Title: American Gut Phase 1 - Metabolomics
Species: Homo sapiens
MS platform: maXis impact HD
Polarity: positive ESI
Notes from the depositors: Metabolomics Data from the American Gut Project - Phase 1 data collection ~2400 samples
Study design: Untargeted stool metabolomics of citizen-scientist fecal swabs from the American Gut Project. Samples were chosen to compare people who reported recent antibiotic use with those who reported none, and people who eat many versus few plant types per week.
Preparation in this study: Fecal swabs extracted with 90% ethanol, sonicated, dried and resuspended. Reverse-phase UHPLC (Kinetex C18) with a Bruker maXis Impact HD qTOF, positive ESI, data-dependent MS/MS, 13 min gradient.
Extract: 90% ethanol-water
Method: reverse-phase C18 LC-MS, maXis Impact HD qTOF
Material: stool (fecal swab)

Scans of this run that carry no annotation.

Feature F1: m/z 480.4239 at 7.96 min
m=463.4025;h=100
m=311.2942;h=29
m=89.0591;h=28
m=133.0847;h=26
m=85.1014;h=23
m=117.0931;h=16
m=115.1037;h=12
m=202.1698;h=10
m=194.2021;h=9
m=339.2939;h=9

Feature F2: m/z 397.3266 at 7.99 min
m=397.3286;h=100
m=149.1392;h=12
m=379.3313;h=11
m=389.2780;h=11
m=161.1255;h=11
m=95.0845;h=10
m=137.1265;h=9
m=395.3347;h=9
m=311.2052;h=9
m=268.3104;h=9

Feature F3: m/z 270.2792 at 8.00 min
m=270.2814;h=100
m=230.1462;h=7
m=253.8104;h=7
m=254.2525;h=6
m=251.1606;h=6
m=135.0934;h=5
m=161.1345;h=5

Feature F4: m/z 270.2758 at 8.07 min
m=270.2796;h=100
m=86.1030;h=8

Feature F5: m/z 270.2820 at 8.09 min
m=270.2805;h=100
m=85.1070;h=11
m=93.0713;h=10
m=235.1848;h=6

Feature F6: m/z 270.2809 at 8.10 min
m=270.2770;h=100
m=83.0845;h=8
m=85.1016;h=7
m=93.0684;h=5
m=84.0802;h=5
m=182.8063;h=4
m=97.1008;h=4
m=254.2446;h=3

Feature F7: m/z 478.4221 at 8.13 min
m=311.2962;h=100
m=264.2713;h=20
m=312.2950;h=20
m=461.3770;h=10
m=462.3851;h=8
m=476.3991;h=8
m=284.2660;h=8
m=283.2247;h=6
m=89.0599;h=5
m=264.2453;h=5

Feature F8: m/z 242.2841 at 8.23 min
m=242.2824;h=100
m=86.1020;h=5
m=130.0094;h=5
m=164.9898;h=5
m=223.0624;h=5
m=213.8808;h=4
m=188.0711;h=4

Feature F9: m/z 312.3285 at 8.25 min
m=312.3268;h=100
m=131.0856;h=2
m=173.1434;h=2
m=187.1464;h=2
m=310.3204;h=2
m=310.2762;h=2
m=83.0878;h=2
m=81.0690;h=2
m=85.0842;h=2
m=115.0791;h=2

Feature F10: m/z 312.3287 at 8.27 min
m=312.3266;h=100
m=310.3190;h=5
m=85.1027;h=3
m=96.0808;h=3
m=241.2363;h=3
m=264.2647;h=3
m=271.2813;h=3
m=113.1323;h=2
m=195.1386;h=2
m=142.9390;h=2

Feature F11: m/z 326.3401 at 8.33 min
m=284.2944;h=100
m=102.0810;h=47
m=95.0539;h=43
m=187.1558;h=39
m=283.3125;h=32
m=310.2740;h=31
m=151.0653;h=28
m=280.8968;h=27
m=253.2441;h=24

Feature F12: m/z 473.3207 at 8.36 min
m=361.1890;h=100
m=473.3232;h=58
m=417.2613;h=39
m=249.0687;h=29
m=362.1988;h=28
m=305.1332;h=25
m=471.3293;h=22
m=133.1046;h=15
m=361.1099;h=14
m=250.0738;h=14

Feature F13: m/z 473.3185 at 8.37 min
m=361.1928;h=100
m=473.3226;h=88
m=417.2581;h=72
m=305.1299;h=67
m=249.0676;h=54
m=362.1994;h=50
m=471.3286;h=21
m=250.0727;h=19
m=418.2570;h=19
m=173.0368;h=10

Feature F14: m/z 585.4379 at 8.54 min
m=585.4337;h=100
m=582.4050;h=80
m=582.9111;h=49
m=583.4129;h=29
m=583.9105;h=12
m=558.0133;h=6
m=283.2725;h=5
m=582.3052;h=5
m=135.1185;h=5
m=93.0719;h=5

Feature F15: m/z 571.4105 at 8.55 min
m=569.4033;h=100
m=115.1113;h=43
m=173.1533;h=28
m=117.0903;h=25
m=81.0307;h=18
m=175.1306;h=12
m=243.1778;h=12
m=185.1345;h=11
m=214.1556;h=11
m=568.4310;h=10

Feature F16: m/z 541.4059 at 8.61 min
m=541.4060;h=100
m=165.0891;h=15
m=300.3032;h=12
m=357.0740;h=12
m=538.3801;h=11
m=175.1297;h=11
m=283.2633;h=10
m=87.0428;h=10
m=300.2853;h=9
m=538.5421;h=7

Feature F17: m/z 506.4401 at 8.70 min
m=339.3263;h=100
m=340.3339;h=17
m=503.2799;h=10
m=489.4260;h=8
m=490.4098;h=5
m=341.3287;h=4
m=349.7915;h=3
m=155.1006;h=3
m=504.2793;h=3
m=175.0230;h=3

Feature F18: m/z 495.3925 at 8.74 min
m=98.9841;h=100
m=435.3630;h=20
m=267.1729;h=18
m=116.9920;h=6
m=453.3386;h=4
m=457.3464;h=4
m=436.3530;h=3
m=187.0354;h=3
m=458.3419;h=2
m=435.2902;h=2

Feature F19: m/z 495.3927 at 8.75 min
m=98.9844;h=100
m=435.3615;h=25
m=267.1723;h=19
m=116.9950;h=11
m=436.3676;h=7
m=457.3465;h=6
m=87.0438;h=3
m=285.1952;h=3
m=437.3756;h=3
m=268.1713;h=2

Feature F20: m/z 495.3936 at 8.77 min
m=98.9844;h=100
m=267.1728;h=20
m=435.3583;h=18
m=116.9937;h=6
m=268.1824;h=5
m=457.3456;h=5
m=493.3382;h=2

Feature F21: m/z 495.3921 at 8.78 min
m=98.9840;h=100
m=435.3613;h=26
m=267.1748;h=14
m=116.9951;h=9
m=436.3661;h=5
m=457.3428;h=4
m=453.3336;h=3

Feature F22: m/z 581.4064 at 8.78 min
m=165.0915;h=100
m=86.0578;h=18
m=131.0990;h=12
m=166.0912;h=11
m=144.0967;h=8
m=579.2463;h=8
m=305.8987;h=7
m=579.4185;h=7
m=111.1181;h=6
m=205.0932;h=6

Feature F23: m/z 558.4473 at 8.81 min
m=165.0929;h=100
m=555.4268;h=79
m=124.0872;h=73
m=556.4247;h=25
m=366.7743;h=15
m=130.0855;h=13
m=233.1817;h=13
m=556.3699;h=12
m=132.1060;h=11
m=179.1349;h=11

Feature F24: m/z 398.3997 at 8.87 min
m=398.4028;h=100
m=380.2865;h=14
m=335.9566;h=11
m=396.4233;h=11
m=257.2240;h=10
m=83.0846;h=10
m=137.0610;h=10
m=197.1311;h=9
m=138.1379;h=8
m=104.0261;h=7

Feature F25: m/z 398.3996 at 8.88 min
m=398.4031;h=100
m=396.3494;h=16
m=157.0895;h=13
m=175.1159;h=12
m=325.8202;h=11
m=396.4101;h=11
m=95.0852;h=9
m=143.0883;h=9
m=323.2988;h=9
m=355.1996;h=8

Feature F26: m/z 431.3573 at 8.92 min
m=98.9843;h=100
m=431.3515;h=22
m=167.0710;h=11
m=116.9959;h=8
m=151.0740;h=4
m=267.1776;h=4
m=217.1217;h=2
m=207.0954;h=2
m=189.0923;h=2

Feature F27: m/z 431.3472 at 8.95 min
m=98.9841;h=100
m=431.3503;h=24
m=167.0720;h=14
m=116.9958;h=8
m=267.1701;h=5
m=85.1022;h=3
m=165.0900;h=2
m=80.9720;h=2

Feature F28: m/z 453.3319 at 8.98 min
m=453.3332;h=100
m=98.9836;h=76
m=187.0382;h=44
m=267.1719;h=11
m=435.3656;h=10
m=116.9929;h=7
m=188.0404;h=7
m=433.4055;h=4
m=75.0702;h=3
m=205.0431;h=3

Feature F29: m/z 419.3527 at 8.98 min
m=153.0543;h=100
m=419.3551;h=73
m=126.0614;h=11
m=154.0593;h=9
m=417.3332;h=8
m=83.0841;h=7
m=137.1322;h=6
m=151.0744;h=6
m=209.1313;h=5
m=86.1036;h=5

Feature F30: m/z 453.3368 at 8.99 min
m=453.3332;h=100
m=98.9836;h=53
m=187.0378;h=50
m=435.3612;h=9
m=267.1723;h=9
m=205.0518;h=4
m=116.9989;h=3
m=198.1843;h=3
m=451.2651;h=3
m=220.1706;h=2
